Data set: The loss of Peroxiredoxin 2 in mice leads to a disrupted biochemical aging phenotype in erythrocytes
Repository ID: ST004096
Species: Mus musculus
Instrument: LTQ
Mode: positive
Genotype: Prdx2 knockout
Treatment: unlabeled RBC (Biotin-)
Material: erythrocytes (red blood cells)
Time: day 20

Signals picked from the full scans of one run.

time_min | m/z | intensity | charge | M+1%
2.58 | 198.0 | 1.1e5 | - | -
2.60 | 169.1 | 3.9e6 | - | -
2.60 | 170.1 | 1.1e6 | 1 | 14
2.60 | 187.0 | 5.0e5 | 1 | 18
2.60 | 191.1 | 3.2e5 | - | -
2.60 | 358.9 | 2.1e5 | - | -
2.60 | 359.9 | 1.2e5 | 1 | 22
2.61 | 186.0 | 2.0e6 | - | -
2.61 | 168.2 | 9.0e5 | - | -
2.61 | 336.9 | 1.4e5 | - | -
2.61 | 352.8 | 1.2e5 | - | -
2.62 | 385.9 | 1.4e5 | - | -
2.63 | 185.1 | 1.0e7 | - | -
2.63 | 368.8 | 3.3e6 | 1 | 16
2.63 | 201.9 | 2.9e6 | 1 | 11
2.63 | 367.9 | 4.8e5 | - | -
2.63 | 207.1 | 4.8e5 | 1 | 15
2.63 | 390.9 | 4.4e5 | 1 | 21
2.63 | 640.3 | 1.5e5 | 1 | 44
2.63 | 384.4 | 1.5e5 | - | -
2.63 | 605.9 | 1.4e5 | 1 | 45
2.63 | 201.3 | 3.9e5 | - | -
2.64 | 457.1 | 8.8e5 | 1 | 40
2.69 | 358.1 | 1.2e5 | 1 | 18
2.74 | 200.1 | 5.7e7 | 1 | 11
2.74 | 202.0 | 1.8e7 | 1 | 10
2.74 | 398.7 | 1.5e6 | 1 | 32
2.74 | 400.7 | 8.6e5 | 1 | 20
2.74 | 593.7 | 2.7e5 | 1 | 27
2.74 | 398.1 | 2.3e5 | - | -
2.96 | 244.0 | 1.1e7 | 1 | 13
2.96 | 246.0 | 1.0e7 | 1 | 10
2.96 | 488.5 | 2.9e5 | 1 | 22
2.96 | 490.6 | 1.2e5 | - | -
2.96 | 486.7 | 1.1e5 | - | -
2.97 | 260.2 | 1.2e5 | 1 | 14
2.99 | 197.1 | 1.9e5 | - | -
3.00 | 195.9 | 2.3e5 | - | -
3.11 | 299.1 | 7.2e5 | 1 | 17
3.18 | 234.0 | 3.7e6 | 1 | 12
3.18 | 217.1 | 1.1e6 | 1 | 14
3.18 | 239.1 | 4.8e5 | 1 | 12
3.18 | 454.9 | 2.3e5 | 1 | 27
3.18 | 449.6 | 1.7e5 | - | -
3.19 | 139.2 | 1.5e5 | 1 | 14
3.24 | 442.1 | 1.3e5 | 1 | 45
3.26 | 327.1 | 3.9e5 | 1 | 21
3.41 | 151.1 | 1.5e6 | 1 | 17
3.41 | 150.2 | 2.3e5 | - | -
3.41 | 173.0 | 1.2e5 | - | -
3.55 | 199.0 | 4.7e6 | 1 | 18
3.55 | 166.1 | 1.2e5 | - | -
3.55 | 446.9 | 1.0e5 | 1 | 44
3.55 | 182.1 | 2.4e6 | 1 | 13
3.55 | 204.1 | 4.9e5 | 1 | 16
3.55 | 361.8 | 2.5e5 | - | -
3.55 | 445.9 | 1.2e5 | - | -
3.56 | 198.0 | 1.4e7 | - | -
3.56 | 181.1 | 8.2e6 | - | -
3.56 | 203.1 | 1.4e6 | - | -
3.56 | 180.2 | 1.1e6 | - | -
3.56 | 377.6 | 6.9e5 | 1 | 31
3.56 | 360.7 | 5.5e5 | - | -
3.56 | 376.8 | 2.8e5 | - | -
3.56 | 359.6 | 1.4e5 | - | -
3.56 | 593.9 | 9.3e4 | - | -
3.57 | 202.1 | 2.0e5 | - | -
3.57 | 382.9 | 1.4e5 | - | -
3.57 | 179.2 | 1.1e5 | - | -
3.57 | 579.0 | 1.0e5 | 1 | 52
3.57 | 597.0 | 9.6e4 | - | -
3.57 | 382.1 | 9.5e4 | - | -
3.57 | 375.9 | 9.5e4 | - | -
3.57 | 135.1 | 7.4e5 | - | -
3.58 | 196.2 | 2.7e5 | - | -
3.58 | 136.2 | 1.9e5 | - | -
3.62 | 394.4 | 1.2e5 | - | -
3.64 | 173.0 | 1.6e5 | - | -
3.64 | 190.0 | 9.8e4 | - | -
3.78 | 316.0 | 9.3e4 | 1 | 29
3.79 | 168.1 | 1.0e5 | - | -
3.79 | 150.1 | 1.4e6 | - | -
3.79 | 151.1 | 5.3e5 | - | -
3.79 | 167.0 | 2.2e5 | - | -
3.79 | 172.1 | 1.2e5 | - | -
3.80 | 149.1 | 1.2e5 | - | -
3.82 | 378.0 | 1.9e5 | 1 | 34
3.82 | 377.0 | 1.2e5 | - | -
3.92 | 361.2 | 1.7e5 | 1 | 18
3.92 | 206.1 | 1.1e5 | - | -
3.95 | 318.3 | 1.1e5 | - | -
3.95 | 320.9 | 9.7e4 | 1 | 33
3.96 | 288.2 | 3.4e6 | 1 | 16
3.96 | 318.9 | 3.1e5 | - | -
3.96 | 319.9 | 1.4e5 | - | -
3.96 | 301.1 | 9.8e4 | - | -
3.96 | 302.1 | 9.7e4 | - | -
3.99 | 186.1 | 1.0e5 | - | -
4.18 | 212.0 | 1.7e6 | - | -
4.18 | 195.1 | 4.5e5 | - | -
4.18 | 213.0 | 4.4e5 | 1 | 14
4.18 | 195.9 | 1.8e5 | - | -
4.19 | 217.1 | 1.5e5 | - | -
4.24 | 278.2 | 9.8e6 | 1 | 22
4.24 | 394.4 | 1.3e5 | - | -
4.26 | 411.6 | 1.0e5 | - | -
4.27 | 666.2 | 2.6e5 | 1 | 37
4.54 | 394.4 | 2.1e5 | - | -
4.58 | 225.9 | 1.0e6 | - | -
4.58 | 227.0 | 3.2e5 | 1 | 16
4.58 | 231.1 | 1.0e5 | - | -
4.58 | 209.1 | 1.6e5 | - | -
4.58 | 267.9 | 1.2e5 | - | -
4.60 | 514.1 | 6.3e5 | 1 | 26
4.60 | 390.0 | 1.2e5 | - | -
4.60 | 316.3 | 4.0e5 | 1 | 24
4.61 | 394.4 | 1.2e5 | - | -
4.62 | 331.9 | 3.0e5 | 1 | 37
4.62 | 329.9 | 1.4e5 | - | -
4.62 | 336.2 | 1.1e5 | - | -
4.63 | 330.9 | 5.6e5 | - | -
4.63 | 314.2 | 2.1e5 | - | -
4.63 | 268.2 | 1.7e5 | - | -
4.63 | 315.2 | 1.1e5 | - | -
4.63 | 269.2 | 9.5e4 | - | -
4.67 | 615.2 | 3.5e5 | 1 | 38
4.68 | 223.0 | 3.6e5 | 1 | 22
4.71 | 567.8 | 1.3e5 | 1 | 32
4.72 | 576.5 | 9.2e4 | - | -
4.73 | 585.3 | 1.2e5 | - | -
4.73 | 595.2 | 1.2e5 | 1 | 34
4.74 | 603.1 | 2.3e5 | 1 | 38
4.74 | 738.2 | 9.3e4 | 1 | 32
4.75 | 611.8 | 2.5e5 | - | -
4.75 | 612.8 | 1.7e5 | 1 | 37
4.75 | 484.2 | 1.2e5 | 1 | 19
4.75 | 620.6 | 2.1e5 | 1 | 46
4.76 | 629.4 | 2.4e5 | 1 | 54
4.76 | 622.6 | 1.1e5 | - | -
4.76 | 782.2 | 9.6e4 | 1 | 50
4.77 | 638.2 | 2.4e5 | - | -
4.77 | 639.1 | 2.3e5 | 1 | 50
4.77 | 535.7 | 1.0e5 | - | -
4.77 | 634.6 | 9.4e4 | - | -
4.77 | 646.9 | 2.9e5 | - | -
4.77 | 543.2 | 1.7e5 | - | -
4.77 | 804.1 | 1.1e5 | - | -
4.77 | 643.5 | 9.9e4 | 1 | 44
4.78 | 652.4 | 1.7e5 | 1 | 24
4.78 | 649.0 | 1.6e5 | - | -
4.78 | 550.3 | 1.1e5 | - | -
4.78 | 171.1 | 1.1e5 | - | -
4.78 | 815.1 | 1.1e5 | - | -
4.78 | 188.1 | 9.7e4 | - | -
4.79 | 664.7 | 4.0e5 | 1 | 62
4.79 | 655.9 | 3.5e5 | 1 | 60
4.79 | 556.9 | 2.5e5 | - | -
4.79 | 549.5 | 2.4e5 | 1 | 44
4.79 | 657.8 | 1.7e5 | - | -
4.79 | 558.6 | 1.5e5 | - | -
4.79 | 661.2 | 1.2e5 | - | -
4.79 | 158.2 | 1.1e5 | - | -
4.79 | 648.4 | 9.8e4 | - | -
4.79 | 825.9 | 9.3e4 | - | -
4.79 | 673.5 | 4.6e5 | 1 | 36
4.79 | 572.5 | 3.6e5 | 1 | 22
4.79 | 564.3 | 2.9e5 | - | -
4.79 | 571.6 | 2.8e5 | - | -
4.79 | 565.1 | 2.7e5 | 1 | 39
4.79 | 557.7 | 2.5e5 | - | -
4.79 | 837.2 | 1.4e5 | - | -
4.79 | 670.0 | 1.3e5 | 1 | 63
4.79 | 838.5 | 1.2e5 | - | -
4.79 | 561.4 | 1.1e5 | - | -
4.80 | 682.2 | 3.2e5 | - | -
4.80 | 692.0 | 2.6e5 | - | -
4.80 | 683.2 | 2.5e5 | 1 | 64
4.80 | 691.0 | 2.5e5 | - | -
4.80 | 579.8 | 2.2e5 | 1 | 55
4.80 | 573.3 | 2.0e5 | 1 | 27
4.80 | 675.5 | 1.7e5 | - | -
4.80 | 244.2 | 1.3e5 | - | -
4.80 | 677.3 | 1.3e5 | - | -
4.80 | 678.7 | 1.2e5 | - | -
4.80 | 668.6 | 1.2e5 | - | -
4.80 | 672.0 | 1.0e5 | - | -
4.80 | 679.6 | 9.3e4 | - | -
4.81 | 587.1 | 4.1e5 | 1 | 42
4.81 | 699.9 | 3.4e5 | - | -
4.81 | 578.9 | 3.3e5 | - | -
4.81 | 586.3 | 3.3e5 | - | -
4.81 | 579.6 | 3.0e5 | 1 | 41
4.81 | 693.0 | 2.7e5 | - | -
4.81 | 256.0 | 2.0e5 | 1 | 13
4.81 | 696.5 | 1.6e5 | 1 | 44
4.81 | 684.7 | 1.5e5 | 1 | 56
4.81 | 687.5 | 1.3e5 | 1 | 64
4.81 | 590.5 | 1.2e5 | - | -
4.81 | 882.6 | 1.1e5 | - | -
4.81 | 689.5 | 1.1e5 | - | -
